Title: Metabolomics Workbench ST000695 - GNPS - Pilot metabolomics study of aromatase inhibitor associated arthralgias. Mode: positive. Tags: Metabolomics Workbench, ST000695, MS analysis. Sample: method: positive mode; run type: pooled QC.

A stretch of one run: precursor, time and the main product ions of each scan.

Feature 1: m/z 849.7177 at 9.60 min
849.723 100
743.616 10
832.628 5
59.064 4
551.483 3
576.504 3
537.482 2
743.579 2
103.088 2
691.523 2
538.493 2
814.717 2
762.599 2
467.375 2
550.476 1
521.516 1
184.079 1
724.351 1
564.479 1
100.116 1
102.094 1
832.681 1
772.604 1
767.626 1

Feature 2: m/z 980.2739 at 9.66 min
980.273 100
503.106 48
429.088 48
355.070 35
281.051 27
221.085 17
341.018 17
963.249 14
415.037 14
295.104 11
299.063 8
369.123 7
207.033 5
977.122 5
359.029 4
147.067 4
267.000 3
725.162 3
489.055 3
400.984 3
577.126 2
225.044 2
326.967 2
651.143 2
239.096 2
563.071 2
475.001 2
947.213 2
149.045 2
73.050 1
285.010 1
324.986 1
371.103 1
445.120 1
443.143 1

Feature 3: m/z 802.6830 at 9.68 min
802.685 100
784.751 34
601.515 13
579.524 8
264.270 8
503.405 6
502.498 6
505.423 5
184.074 5
578.522 5
795.632 5
545.456 4
481.421 4
507.439 4
547.471 4
529.418 3
573.489 3
575.500 3
522.529 2
561.484 2
531.443 2
559.459 1
528.508 1
800.114 1
563.505 1
502.397 1
599.508 1
520.500 1
785.641 1
785.664 1
543.441 1
515.412 1
287.236 1
557.455 1
784.604 1
493.431 1

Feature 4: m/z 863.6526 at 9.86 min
863.648 100
604.535 13
576.502 10
575.497 6
603.534 5
846.700 1
550.485 1
564.466 1
577.510 1
828.682 1
578.516 1
548.475 1
846.733 1
563.472 1
549.475 1
846.577 1
579.511 1

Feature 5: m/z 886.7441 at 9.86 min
886.745 100
575.503 73
577.518 44
869.717 25
613.482 4
599.498 3
601.515 3
851.708 2
589.482 2
603.534 2
573.491 2
313.274 2
587.460 2
339.289 1
551.499 1
615.485 1
571.476 1
627.529 1
549.490 1
825.724 1

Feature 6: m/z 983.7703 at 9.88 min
901.706 100
283.055 64
923.634 60
506.110 55
898.693 54
503.099 50
429.085 48
504.118 34
597.471 28
637.491 27
221.088 26
797.661 26
939.653 26
281.054 26
923.673 26
505.111 26
432.084 25
325.207 25
430.090 24
356.066 22
357.067 20
342.016 20
789.633 19
59.065 19
966.227 19
355.068 17
223.088 16
431.101 16
341.017 16
207.032 15
967.235 14
939.688 14
299.067 13
799.663 13
797.692 13
789.605 13

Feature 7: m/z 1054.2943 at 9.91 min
1054.289 100
355.069 41
503.106 35
429.087 33
281.051 22
1037.266 19
221.084 16
577.125 15
341.018 12
415.036 11
295.103 11
369.122 8
299.062 7
1050.900 5
207.033 4
489.055 3
266.999 3
147.066 3
799.177 3
400.984 3
359.028 2
1021.233 2
239.095 2
225.043 2
326.965 2
475.000 1
149.045 1
563.072 1
725.160 1
651.143 1
373.079 1
285.009 1
443.140 1
353.937 1
73.049 1

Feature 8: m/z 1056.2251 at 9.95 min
355.069 100
429.088 59
356.071 55
357.068 53
281.051 51
1039.263 43
503.105 43
505.104 41
431.086 39
221.084 36
430.089 33
504.106 30
341.018 20
282.051 19
283.049 16
579.122 16
295.104 15
415.036 13
577.125 11
222.085 10
299.062 9
578.125 9
369.120 9
342.018 9
1052.889 9
417.034 8
343.016 8
207.032 7
223.082 7
1023.227 6
416.037 6
296.104 5
147.066 5
266.999 5
371.119 5
297.101 4

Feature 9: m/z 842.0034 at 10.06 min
629.987 100
544.543 89
521.452 54
589.524 51
563.504 50
561.495 49
552.503 47
507.438 34
743.029 26
547.466 25
184.079 22
548.466 22
509.460 21
597.478 17
589.498 17
575.506 17
823.695 14
257.237 11
576.506 11
507.461 11
454.088 10
109.108 7
776.543 7
135.124 5
535.454 5
509.474 5
263.247 4
217.017 3

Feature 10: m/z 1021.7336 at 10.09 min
1021.736 100
195.036 83
1004.669 16
961.706 6
871.764 4
116.969 4
599.507 3
655.454 3
1004.797 3
600.521 2
134.978 2
601.516 2
961.745 1
700.527 1
676.535 1
673.506 1
600.500 1
944.618 1
875.723 1
979.766 1
598.484 1
863.693 1

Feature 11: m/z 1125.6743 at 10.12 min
195.035 100
875.720 88
332.203 51
915.640 45
332.226 43
196.041 38
958.717 37
901.744 36
1108.735 30
897.759 27
495.427 27
314.197 21
1107.952 20
1108.652 20
1107.735 20
876.705 18
870.764 18
871.764 18
273.170 15
349.233 11
1065.797 10
237.073 5
237.190 5

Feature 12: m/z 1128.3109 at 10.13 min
1128.307 100
429.088 36
355.070 32
503.107 22
1111.284 20
281.052 16
221.085 13
341.019 10
295.104 9
577.126 8
369.123 7
415.037 6
651.143 4
1124.675 4
299.063 4
207.033 3
1095.252 3
489.055 2
267.000 2
147.067 2
359.029 2
400.985 2
873.198 2
239.096 1
225.044 1
149.046 1
326.967 1
563.073 1
475.002 1
443.138 1
799.177 1
373.081 1

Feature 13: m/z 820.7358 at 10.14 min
521.452 100
547.468 93
575.499 88
549.484 80
523.468 71
603.532 58
820.732 56
577.516 43
803.709 13
818.098 5
265.252 4
263.237 4
211.206 3
519.438 2
239.237 2
237.221 2
313.273 2
785.698 2
285.242 2
339.289 2
519.784 2
545.717 1
135.117 1
95.087 1
573.662 1
245.225 1
123.117 1

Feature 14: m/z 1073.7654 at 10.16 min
195.035 100
1073.765 96
116.968 5
795.726 1
846.754 1

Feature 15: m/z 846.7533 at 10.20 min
549.482 100
573.482 93
601.513 89
575.497 89
547.467 88
846.745 59
829.721 49
263.237 14
603.528 12
811.712 9
844.029 8
577.513 7
313.273 4
237.221 4
265.252 4
245.226 4
339.288 3
551.503 3
285.242 3
239.237 3
211.206 3
319.262 3
311.258 3
337.273 2
123.118 2
545.454 2
95.087 2
571.648 2
121.102 2
545.713 1
135.119 1
599.590 1
137.133 1
149.133 1
109.102 1
521.453 1

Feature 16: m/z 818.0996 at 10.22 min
518.533 100
252.271 30
184.075 26
800.805 19
519.431 13
518.509 11
782.687 9
551.495 8
521.458 8
800.757 6
521.430 5

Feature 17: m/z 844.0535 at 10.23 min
571.478 100
547.469 77
826.786 52
577.524 50
599.496 44
523.469 34
544.544 31
575.501 29
786.608 25
600.525 22
521.461 20
184.077 18
545.436 14
184.070 12
67.058 7
603.520 7
545.464 7
313.270 5

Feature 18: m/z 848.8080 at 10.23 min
551.493 100
575.495 100
550.490 98
549.481 85
574.491 76
577.509 72
603.524 62
576.505 62
548.475 55
602.521 46
831.732 35
573.486 21
547.470 19
601.516 10
553.509 10
552.504 9
813.719 7
579.523 6
846.031 5
578.519 4
605.538 4
263.239 4
264.241 3
604.539 3
313.272 2
314.278 2
265.250 2
237.223 1
239.238 1
245.228 1
546.460 1
340.293 1
339.288 1
238.226 1

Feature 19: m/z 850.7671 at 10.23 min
850.761 100
551.492 12
577.504 11
576.495 10
550.486 10
552.498 10
575.490 8
549.478 7
578.509 7
553.496 6
603.524 5
604.525 4
579.514 4
833.734 4
605.532 4
574.493 3
548.472 3
602.514 1
554.503 1
815.732 1
573.487 1
547.461 1
580.523 1
815.646 1
524.462 1

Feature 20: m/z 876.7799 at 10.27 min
876.780 100
578.512 19
577.508 17
602.512 13
859.754 13
579.517 12
603.515 10
576.503 9
601.508 9
575.496 4
600.507 3
604.528 2
580.529 2
605.530 2
574.489 1
581.532 1
841.742 1
264.241 1

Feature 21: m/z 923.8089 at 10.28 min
602.523 100
906.760 76
601.519 56
576.506 54
626.522 47
624.506 46
604.537 36
575.503 33
650.521 32
578.520 23
625.518 22
623.502 21
603.534 20
577.519 13
649.517 12
339.291 9
287.237 7
337.274 7
920.826 6
313.261 6
600.507 6
622.490 6
888.749 5
269.227 5
203.180 5
628.537 5
340.294 5
599.500 4
288.241 4
652.533 3
338.279 3
314.261 3
621.488 3
627.531 3
285.223 2
201.164 2

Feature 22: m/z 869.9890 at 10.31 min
561.486 100
537.486 79
572.576 76
575.503 69
549.480 40
535.470 40
563.502 39
589.510 24
547.471 22
852.749 19
811.669 15
589.525 12
591.531 12
811.607 12
551.504 11
575.480 10
573.490 10
853.717 9
570.576 8
553.520 8
550.486 8
811.629 7
574.495 6
250.251 6
537.521 6
603.532 6
595.526 6
577.496 6
574.583 6
547.495 6
184.073 5
852.852 5
597.495 4
596.578 4
572.490 4
563.531 4

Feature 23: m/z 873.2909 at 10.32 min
575.501 100
599.502 84
576.505 56
600.506 52
577.517 42
573.487 38
856.744 32
578.522 27
574.491 25
855.741 20
601.518 15
602.521 11
261.222 5
838.732 5
313.274 4
263.238 4
339.290 3
837.729 3
337.275 2
603.531 2
549.487 2
243.211 2
870.967 2
239.238 2
245.226 2
262.224 1
604.539 1
265.252 1
550.491 1
163.149 1

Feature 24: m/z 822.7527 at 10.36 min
549.484 100
523.468 91
577.514 82
551.500 46
822.748 39
521.455 14
605.548 10
805.725 7
820.109 5
239.237 4
265.253 4
211.206 3
547.726 3
313.273 2
551.019 2
575.664 2
579.529 2
521.793 2
285.242 1
563.501 1
237.221 1

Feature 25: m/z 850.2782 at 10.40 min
576.505 100
550.490 71
575.503 43
577.512 40
578.521 37
549.487 34
552.506 33
551.498 33
604.538 18
579.524 9
553.509 8
603.533 6
605.540 5
832.747 3
239.237 2
548.474 1
265.253 1
833.748 1
313.274 1

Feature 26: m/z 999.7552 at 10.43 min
999.750 100
195.036 88
982.684 18
939.748 11
116.969 6
602.527 6
957.746 6
575.496 4
601.530 4
577.526 3
143.117 3
601.504 3
996.589 3
576.502 2
578.512 2
922.662 2
849.768 2
603.535 2
939.701 2
657.430 2
982.746 2
880.757 2
134.980 1
879.742 1
168.122 1
651.517 1

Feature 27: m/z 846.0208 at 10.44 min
573.482 100
549.494 92
369.361 87
546.562 80
546.536 71
828.796 59
787.595 48
548.580 46
547.462 46
601.520 42
548.456 40
252.269 39
575.495 35
828.706 35
828.817 35
600.496 30
243.205 23
828.720 21
599.516 18
575.516 18
547.493 17
600.517 12
787.583 7
184.069 7
161.129 6
601.537 6

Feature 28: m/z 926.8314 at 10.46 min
604.537 100
605.540 100
909.777 74
627.525 55
626.521 38
603.531 36
625.509 29
629.541 27
578.520 21
579.523 20
653.538 19
628.537 17
652.537 15
624.506 15
577.515 10
287.237 9
339.289 8
601.515 7
288.240 7
340.294 7
203.180 7
891.759 6
341.303 6
269.227 5
602.520 5
623.502 5
270.230 5
342.309 5
204.183 4
607.557 4

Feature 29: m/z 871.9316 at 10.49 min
572.578 100
854.837 92
537.491 36
575.503 29
574.595 28
598.584 26
576.505 23
577.518 21
600.617 17
574.474 17
598.478 17
854.751 15
576.610 15
599.517 14
574.507 12
250.250 11
601.523 11
813.627 10
597.476 9
551.509 8
813.704 8
854.713 7
588.606 6
573.458 6
552.500 6
598.491 6
600.532 4
576.468 4
573.486 4
239.235 4
523.464 4
252.262 4
252.276 3
97.102 3
313.268 3
813.596 3

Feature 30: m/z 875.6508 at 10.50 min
602.520 100
576.504 89
578.519 83
601.517 75
575.501 75
577.516 70
858.760 44
604.536 24
603.536 11
263.238 8
840.749 7
872.974 7
574.490 6
313.275 4
265.254 4
580.533 4
339.290 3
264.241 3
573.487 3
239.237 3
579.532 2
245.227 2
552.505 2
314.278 2
600.590 2
340.293 2
266.257 2
574.664 2
337.274 1
319.264 1
551.502 1
240.241 1

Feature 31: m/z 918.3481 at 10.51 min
613.890 100
918.347 76
612.885 22
614.897 21
611.896 3
915.398 2
615.897 1

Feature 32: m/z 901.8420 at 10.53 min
602.518 100
604.534 83
601.515 77
884.773 71
603.532 62
600.505 47
599.502 28
628.537 28
578.521 19
606.551 14
866.764 12
627.533 12
577.517 11
898.901 7
605.550 7
576.505 7
263.237 5
339.289 5
265.253 4
575.500 4
340.292 3
264.240 2
289.253 2
630.551 2
337.273 2
261.221 2
266.256 2
245.226 2
341.304 1
552.505 1
883.776 1
338.278 1
319.263 1
247.241 1
135.117 1

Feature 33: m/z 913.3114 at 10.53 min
913.318 100
609.864 28
610.870 24
608.859 20
611.877 16
612.883 9
895.862 9
894.859 9
591.532 7
592.536 6
613.889 4
905.749 4
264.268 3
896.782 2
613.519 2
614.623 2
607.849 2
625.512 2
626.520 2
614.519 2
615.627 1
615.541 1
287.238 1
895.759 1
589.513 1
603.534 1
910.367 1
628.532 1
203.178 1
565.520 1
590.513 1
600.511 1
630.608 1
269.228 1
265.270 1
566.530 1

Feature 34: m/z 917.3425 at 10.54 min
917.342 100
612.884 85
613.891 53
611.877 8
614.893 4
914.395 1

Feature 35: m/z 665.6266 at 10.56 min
370.355 100
369.351 72
161.132 3
147.116 2
368.339 2
243.211 2
135.117 2
367.335 2
175.148 2
648.579 1
233.226 1
259.241 1
244.213 1
287.273 1
257.226 1

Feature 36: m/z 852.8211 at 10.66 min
579.524 100
578.521 89
552.506 53
553.509 53
577.518 24
551.501 22
550.490 5
607.553 4
581.538 3
580.538 2
835.761 2
606.553 2
850.052 2
549.486 1
239.237 1

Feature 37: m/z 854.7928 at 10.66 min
854.794 100
580.527 24
579.523 20
581.532 16
553.508 13
554.512 12
578.524 8
555.515 8
552.504 7
551.502 2
577.516 2
608.562 1
609.560 1
525.486 1
582.532 1
579.571 1

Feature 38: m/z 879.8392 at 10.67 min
579.523 100
580.527 78
605.539 65
578.520 62
606.542 57
604.536 32
577.513 22
581.539 9
582.542 6
862.778 6
603.533 6
576.504 5
876.979 2
608.559 1
266.255 1
607.554 1
265.252 1
575.500 1

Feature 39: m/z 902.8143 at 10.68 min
603.531 100
902.811 57
601.516 55
605.545 49
885.788 30
629.549 22
577.518 12
575.502 9
605.142 8
265.253 7
899.914 6
339.290 5
867.776 4
263.237 3
604.566 3
604.933 3
341.305 2
604.791 2
247.242 2
605.335 2
631.564 1

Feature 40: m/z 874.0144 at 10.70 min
600.512 100
575.503 93
574.590 88
576.506 82
369.352 59
601.520 45
856.752 42
577.520 33
599.494 24
856.852 17
574.500 16
600.603 14
602.512 13
603.542 12
313.265 12
573.499 10
252.270 10
243.212 8
576.612 8
261.219 7
233.230 7
339.285 7
551.492 6
815.701 6
263.240 6
285.259 5
261.259 5
599.516 4
287.278 4
247.237 4
576.551 4
575.539 4
574.468 4
264.244 3
147.119 3
219.217 3
